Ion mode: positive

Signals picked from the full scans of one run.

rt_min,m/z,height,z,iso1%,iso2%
0.57,141.963,1.3e2,1,13,12
0.58,158.964,6.6e1,-,-,-
0.68,146.169,5.4e1,-,-,-
0.70,643.878,9.6e1,-,-,-
0.70,201.979,8.3e1,-,-,-
0.70,100.027,5.3e1,-,-,-
0.70,296.955,4.7e1,-,-,-
0.71,223.993,4.5e2,-,-,-
0.71,182.967,3.1e2,-,-,-
0.71,112.009,2.8e2,-,-,-
0.71,254.948,2.5e2,-,-,-
0.71,200.978,2.4e2,-,-,-
0.71,640.895,2.3e2,-,-,-
0.71,638.897,2.0e2,-,-,-
0.71,639.896,1.8e2,-,-,-
0.71,671.848,1.8e2,-,-,-
0.71,642.888,1.5e2,-,-,-
0.71,224.996,1.5e2,-,-,-
0.71,128.024,1.3e2,-,-,-
0.71,114.991,1.2e2,-,-,-
0.71,151.040,1.2e2,-,-,-
0.71,268.953,1.2e2,-,-,-
0.71,183.968,1.1e2,-,-,-
0.71,384.931,1.1e2,-,-,-
0.71,112.973,1.1e2,-,-,-
0.71,673.845,1.1e2,-,-,-
0.71,415.886,9.7e1,-,-,-
0.71,700.802,9.2e1,-,-,-
0.71,202.979,8.6e1,-,-,-
0.71,701.806,6.7e1,-,-,-
0.71,524.916,5.9e1,-,-,-
0.71,702.809,5.6e1,-,-,-
0.71,385.936,5.1e1,-,-,-
0.71,300.912,4.7e1,-,-,-
0.72,110.002,7.7e2,-,-,-
0.72,140.964,3.1e2,-,-,-
0.72,111.012,2.7e2,-,-,-
0.72,213.920,2.4e2,-,-,-
0.72,225.995,1.7e2,1,20,-
0.72,670.851,1.5e2,-,-,-
0.72,268.958,1.2e2,-,-,-
0.72,299.909,9.8e1,-,-,-
0.72,414.891,9.3e1,-,-,-
0.72,383.938,8.6e1,-,-,-
0.72,255.949,7.9e1,-,-,-
0.72,644.865,6.3e1,-,-,-
0.72,270.954,5.2e1,-,-,-
0.73,269.955,6.1e1,-,-,-
0.73,244.875,5.0e1,-,-,-
0.77,526.768,2.8e2,-,-,-
0.77,442.809,1.9e2,-,-,-
0.77,610.725,6.2e1,-,-,-
0.78,528.765,1.0e2,-,-,-
0.78,358.846,6.5e1,-,-,-
0.79,634.664,2.5e2,-,-,-
0.79,548.700,2.2e2,-,-,-
0.79,290.851,3.0e3,-,-,-
0.79,206.885,1.7e3,-,-,-
0.79,122.926,9.4e2,-,-,-
0.79,292.853,9.3e2,-,-,-
0.79,542.740,8.5e2,-,-,-
0.79,458.779,7.3e2,-,-,-
0.79,208.889,5.2e2,-,-,-
0.79,544.740,4.8e2,-,-,-
0.79,460.780,3.6e2,-,-,-
0.79,124.927,1.7e2,-,-,-
0.79,374.815,1.6e2,-,-,-
0.79,291.861,1.3e2,-,-,-
0.79,294.852,1.2e2,-,-,-
0.79,712.672,9.4e1,-,-,-
0.79,276.882,5.5e1,-,-,-
0.79,1174.421,5.2e1,-,-,-
0.79,1258.370,4.7e1,-,-,-
0.81,112.900,3.2e2,-,-,-
0.84,310.830,7.8e1,-,-,-
0.85,174.898,1.2e2,-,-,-
0.85,148.061,6.0e2,-,-,-
0.85,104.073,1.5e2,-,-,-
0.85,102.057,1.2e2,-,-,-
0.85,258.114,1.0e2,-,-,-
0.86,147.079,2.9e2,-,-,-
0.87,215.024,1.6e2,-,-,-
0.87,177.065,4.3e1,-,-,-
0.88,219.031,1.3e2,-,-,-
0.89,455.125,4.0e2,-,-,-
0.89,249.042,5.8e1,-,-,-
0.90,138.056,2.7e2,-,-,-
0.90,293.070,5.2e2,-,-,-
0.90,517.020,4.2e1,-,-,-
0.91,247.051,6.9e1,-,-,-
0.92,543.141,6.2e2,1,30,-
0.93,335.071,3.8e2,-,-,-
0.93,490.190,3.1e2,1,13,-
0.93,116.073,2.6e2,-,-,-
0.93,489.202,1.8e2,-,-,-
0.93,145.053,1.5e2,-,-,-
0.93,706.198,9.1e1,-,-,-
0.93,163.064,9.0e1,-,-,-
0.93,161.095,8.6e1,-,-,-
0.93,707.238,6.6e1,-,-,-
0.93,696.235,5.6e1,-,-,-
0.93,527.156,4.4e1,-,-,-
0.94,348.075,8.5e2,-,-,-
0.94,325.117,4.7e2,-,-,-
0.94,276.126,3.4e2,-,-,-
0.94,127.042,2.4e2,-,-,-
0.94,343.131,2.4e2,-,-,-
0.94,707.218,8.9e1,-,-,-
0.94,484.127,8.8e1,-,-,-
0.94,217.136,7.3e1,-,-,-
0.94,366.118,4.6e1,-,-,-
0.95,381.073,3.2e3,-,-,-
0.95,383.088,6.0e2,1,16,5
0.95,723.209,3.8e2,1,27,-
0.95,1065.334,1.7e2,-,-,-
0.95,1407.454,1.1e2,-,-,-
0.95,503.223,8.9e1,-,-,-
0.95,514.136,6.7e1,-,-,-
0.95,576.119,6.0e1,-,-,-
0.95,475.184,5.3e1,-,-,-
0.95,541.150,5.2e1,-,-,-
0.96,382.089,7.7e2,-,-,-
0.96,263.021,4.4e2,-,-,-
0.96,643.177,8.6e1,-,-,-
0.96,476.170,8.2e1,-,-,-
0.96,264.029,4.9e1,-,-,-
0.96,739.175,6.5e1,-,-,-
0.96,1139.273,4.2e1,-,-,-
0.97,118.089,1.9e2,1,5,-
0.97,133.063,4.3e1,-,-,-
0.98,460.216,1.4e2,-,-,-
1.00,517.015,1.1e2,-,-,-
1.00,277.037,1.0e2,-,-,-
1.12,382.089,7.3e1,-,-,-
1.13,169.017,6.0e1,-,-,-
1.14,242.997,1.9e2,-,-,-
1.30,118.088,1.9e2,-,-,-
1.32,348.074,8.9e2,1,17,-
1.32,161.096,7.9e1,-,-,-
1.33,381.085,1.0e2,-,-,-
1.34,242.994,4.2e1,-,-,-
1.40,419.968,4.2e1,-,-,-
1.43,150.061,1.5e2,-,-,-
1.43,133.036,7.3e1,-,-,-
1.48,242.996,1.5e2,-,-,-
1.48,113.026,6.3e1,-,-,-
1.48,462.990,4.7e1,-,-,-
1.49,169.016,1.8e2,-,-,-
1.49,141.022,4.4e1,-,-,-
1.50,143.038,5.3e1,-,-,-
1.50,405.996,4.9e1,-,-,-
1.51,450.987,6.1e1,-,-,-
1.51,125.026,4.9e1,-,-,-
1.51,222.066,4.8e1,-,-,-
1.51,227.021,4.4e1,-,-,-
1.53,393.993,2.2e2,1,21,-
1.53,439.987,4.2e1,-,-,-
1.54,393.988,2.3e2,1,20,-
1.54,111.012,6.9e1,-,-,-
1.54,440.992,6.2e1,-,-,-
1.55,129.021,2.2e2,-,-,-
1.55,437.983,2.1e2,-,-,-
1.55,139.005,2.0e2,-,-,-
1.55,157.018,5.8e1,-,-,-
1.55,409.030,4.6e1,-,-,-
1.56,438.986,1.7e2,-,-,-
1.56,157.014,4.2e1,-,-,-
1.78,165.056,4.2e2,-,-,-
1.78,123.045,3.9e2,1,9,-
1.79,643.176,2.5e2,-,-,-
1.79,514.135,8.0e1,-,-,-
1.80,322.088,3.4e2,1,18,-
1.80,330.067,1.6e2,1,10,-
1.80,130.052,5.8e1,-,-,-
1.82,332.142,1.5e2,-,-,-
1.83,141.963,4.7e1,-,-,-
1.84,113.036,5.1e1,-,-,-
1.87,182.080,6.1e2,-,-,-
1.87,165.055,3.9e2,-,-,-
1.87,147.048,7.6e1,-,-,-
1.87,166.063,5.3e1,-,-,-
1.87,615.164,5.2e1,-,-,-
1.87,119.051,4.6e1,-,-,-
1.88,613.167,3.9e2,-,-,-
1.88,307.085,3.5e2,1,26,-
1.88,136.078,2.3e2,-,-,-
1.88,307.590,1.1e2,-,-,-
1.88,484.123,1.0e2,-,-,-
1.88,614.178,9.6e1,-,-,-
1.88,408.006,9.5e1,1,20,-
1.88,308.094,9.0e1,-,-,-
1.88,183.089,7.8e1,-,-,-
1.88,130.054,6.2e1,-,-,-
1.88,152.060,4.1e1,-,-,-
1.89,101.025,1.6e2,-,-,-
1.89,346.064,1.3e2,-,-,-
1.89,289.981,6.8e1,-,-,-
1.89,241.164,5.1e1,-,-,-
1.89,269.164,4.3e1,-,-,-
1.95,348.078,2.0e2,-,-,-
